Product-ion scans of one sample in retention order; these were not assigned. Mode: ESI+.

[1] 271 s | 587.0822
# >20%
587.081, 336.725
# <20%
531.093, 426.440, 304.852, 408.809, 82.937, 96.007, 103.019

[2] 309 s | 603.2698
# >20%
415.164
# <20%
245.069, 263.080, 336.727, 227.060

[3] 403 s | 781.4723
# >20%
184.073
# <20%
441.373, 423.363, 185.077, 305.087, 141.018, 599.396, 405.351, 336.737, 746.468, 125.000, 129.055, 203.180

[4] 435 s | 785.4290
# >20%
785.428, 184.073, 607.380
# <20%
201.037, 186.050, 571.652, 747.636, 344.140, 100.979, 222.759, 466.789, 300.116, 90.082, 120.841, 67.906

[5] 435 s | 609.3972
# >20%
283.201, 591.259, 539.318, 396.285, 531.239, 467.323
# <20%
559.230, 184.133, 284.202, 577.245, 435.285, 350.232, 515.246, 550.256, 397.286, 549.247, 175.119, 580.410, 591.165, 540.319, 563.263, 468.320, 156.138, 555.372, 541.215, 503.245, 457.975, 520.340

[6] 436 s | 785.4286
# >20%
184.073
# <20%
785.432, 185.077, 554.326, 600.513, 490.379, 460.935, 138.970, 158.051, 506.300, 280.280, 122.062, 68.009

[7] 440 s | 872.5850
# >20%
872.577, 594.279, 593.274
# <20%
395.265, 534.257, 296.197, 533.253, 592.268, 383.229, 298.176, 777.490, 694.413, 680.402, 864.518, 765.456, 779.466, 468.283, 692.434, 369.214, 763.471, 197.128, 595.346, 396.270, 312.193, 593.357, 609.362, 678.414, 567.345

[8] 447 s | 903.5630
# >20%
625.265, 903.558, 537.249, 565.245, 538.257, 607.255, 503.243
# <20%
885.549, 581.276, 606.245, 521.252, 547.233, 624.256, 494.269, 591.253, 493.260, 193.998, 69.070, 825.535, 663.601, 330.243, 593.240, 196.213

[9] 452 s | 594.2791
# >20%
594.278, 512.949, 534.258
# <20%
533.255, 530.958, 566.286

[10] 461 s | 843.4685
# >20%
667.438, 843.469, 479.260
# <20%
649.428, 565.246, 631.416, 301.125, 617.512, 825.458, 300.117, 503.244, 259.205, 81.070, 109.101, 341.306, 95.086, 241.195, 161.132, 159.117, 184.073, 119.086, 389.301, 633.432, 339.289, 746.302

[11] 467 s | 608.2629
# >20%
549.249, 608.262, 548.241, 503.245, 475.212
# <20%
536.241, 521.260, 477.227, 502.236, 535.233, 492.251, 452.221, 576.236, 448.225, 593.241, 558.226, 518.232, 591.258, 547.233, 531.238

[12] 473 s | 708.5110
# >20%
551.328, 495.266, 607.391, 663.453
# <20%
439.204, 438.345, 184.074, 690.641, 437.341

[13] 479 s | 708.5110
# >20%
495.266, 551.328, 607.391, 663.454
# <20%
439.204, 438.345, 437.340, 57.071

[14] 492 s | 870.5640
# >20%
870.563, 592.266
# <20%
591.260, 531.239, 519.239, 520.246, 548.278, 533.254, 593.275, 838.539, 459.217, 492.252, 560.239, 460.225, 532.245, 516.251, 505.221, 503.242, 184.073, 559.231, 594.278

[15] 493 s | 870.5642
# >20%
870.563, 592.266
# <20%
591.260, 519.239, 531.239, 520.246, 533.254, 593.275, 548.278, 838.539, 492.252, 459.217, 460.226, 532.244, 560.241, 516.252, 594.279, 184.073, 505.221, 559.236, 503.245, 690.636, 577.244, 855.539

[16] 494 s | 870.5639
# >20%
870.563, 592.266
# <20%
591.260, 519.238, 531.238, 520.246, 533.254, 548.278, 593.275, 838.538, 459.217, 492.251, 460.225, 560.240, 532.245, 516.250, 594.280, 505.225, 184.073, 503.240, 559.234, 690.638

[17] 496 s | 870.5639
# >20%
870.563, 592.266
# <20%
591.260, 531.239, 519.239, 520.246, 593.276, 533.254, 548.278, 838.537, 459.217, 492.252, 560.239, 460.226, 532.244, 516.250, 184.073, 594.275, 690.638, 505.224, 559.234, 503.244

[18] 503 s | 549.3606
# >20%
177.088, 207.099, 253.140, 223.130, 163.073, 239.125
# <20%
269.135, 315.178, 179.104, 283.151, 209.115, 193.120, 369.224, 131.107, 83.086, 57.071, 59.050, 251.125, 97.102, 71.086, 69.071, 255.157, 325.199, 81.070, 95.086, 285.167, 111.117, 293.172

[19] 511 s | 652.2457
# >20%
611.234, 138.055, 313.273, 372.989, 204.087, 168.065, 126.055
# <20%
186.076, 298.952, 144.066, 336.795, 261.037, 162.076, 336.835, 652.241, 472.162, 298.274, 385.204, 336.969, 280.264, 593.203, 270.959, 581.438, 354.977, 240.230, 262.928, 144.956, 98.060

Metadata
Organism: Hylodesmum glutinosum
Mass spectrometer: Orbitrap Fusion
Study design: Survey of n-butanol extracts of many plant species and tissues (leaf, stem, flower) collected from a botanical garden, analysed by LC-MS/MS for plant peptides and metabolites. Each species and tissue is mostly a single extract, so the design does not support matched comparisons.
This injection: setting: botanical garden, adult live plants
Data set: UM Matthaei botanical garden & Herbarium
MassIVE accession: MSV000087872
